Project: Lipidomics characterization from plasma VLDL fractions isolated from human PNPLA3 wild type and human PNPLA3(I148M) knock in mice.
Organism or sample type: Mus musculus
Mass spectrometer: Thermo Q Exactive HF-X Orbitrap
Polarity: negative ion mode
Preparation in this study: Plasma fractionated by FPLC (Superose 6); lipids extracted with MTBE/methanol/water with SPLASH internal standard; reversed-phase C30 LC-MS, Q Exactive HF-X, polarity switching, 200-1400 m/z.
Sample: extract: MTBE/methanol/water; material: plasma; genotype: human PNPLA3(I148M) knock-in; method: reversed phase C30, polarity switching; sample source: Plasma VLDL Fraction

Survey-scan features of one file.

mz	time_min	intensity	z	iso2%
225.8971	25.79	3.6e5	-	-
304.9142	25.82	4.9e5	1	-
248.9615	26.19	9.5e5	-	-
249.0422	26.21	2.4e5	-	-
249.0487	26.30	2.4e5	-	-
249.0444	26.31	2.4e5	-	-
248.9613	26.33	1.0e6	-	-
248.9614	26.51	1.1e6	-	-
249.0442	26.74	2.4e5	-	-
248.9614	26.85	1.0e6	-	-
248.9614	27.02	9.7e5	-	-
249.0464	27.35	3.0e5	-	-
231.9316	27.38	1.5e6	-	-
469.7815	27.46	8.3e5	-	-
212.8816	27.46	4.4e5	-	-
235.9260	27.53	1.4e7	1	2
231.9315	27.53	1.1e7	-	-
225.8971	27.53	4.0e6	-	-
215.8682	27.53	2.9e6	-	-
352.8539	27.53	2.8e6	-	-
217.8653	27.53	2.0e6	-	-
227.8941	27.53	1.4e6	-	-
207.9309	27.53	1.3e6	-	-
233.9304	27.53	1.3e6	-	-
390.8707	27.53	1.2e6	-	-
299.9190	27.53	1.2e6	-	-
348.8592	27.53	1.1e6	-	-
257.9391	27.53	1.1e6	-	-
232.9312	27.53	1.1e6	-	-
210.8837	27.53	6.5e5	-	-
303.9140	27.53	6.5e5	-	-
426.9682	27.53	4.3e5	-	-
209.9264	27.53	3.0e5	-	-
248.8497	27.53	2.8e5	-	-
260.9163	27.53	2.6e5	-	-
362.8759	27.53	2.5e5	-	-
246.8524	27.53	2.5e5	-	-
200.9191	27.53	2.2e5	-	-
224.8658	27.53	2.2e5	-	-
249.0497	27.56	2.3e5	-	-
231.9316	27.65	1.1e6	-	-
248.8981	27.68	2.9e5	-	-
235.9261	27.77	7.9e6	1	-
231.9316	27.77	5.9e6	-	-
390.8710	27.77	8.6e5	-	-
207.9309	27.77	7.2e5	-	-
348.8590	27.77	6.8e5	-	-
233.9305	27.77	5.9e5	-	-
362.8761	27.77	3.7e5	-	-
303.9138	27.77	3.6e5	-	-
257.9393	27.77	2.3e5	-	-
249.0488	27.85	3.1e5	-	-
248.9028	27.87	3.7e5	-	-
235.9261	27.91	1.6e7	-	-
231.9316	27.91	5.4e6	-	-
225.8972	27.91	2.9e6	-	-
207.9308	27.91	1.3e6	-	-
233.9306	27.91	1.1e6	-	-
257.9392	27.91	7.8e5	-	-
390.8708	27.91	7.2e5	-	-
232.9319	27.91	5.4e5	-	-
248.9852	27.91	5.1e5	-	-
249.0462	27.91	4.3e5	-	-
209.9264	27.91	3.5e5	-	-
237.9305	27.91	2.5e5	-	-
362.8761	27.91	2.4e5	-	-
248.8984	27.95	3.3e5	-	-
249.0428	28.07	3.2e5	-	-
248.9013	28.22	3.7e5	-	-
249.0491	28.28	2.9e5	-	-
248.9046	28.35	2.8e5	-	-
248.8972	28.40	2.9e5	-	-
248.9010	28.44	4.1e5	-	-
249.0425	28.49	3.6e5	-	-
248.8985	28.76	3.6e5	-	-
249.0442	28.82	4.2e5	-	-
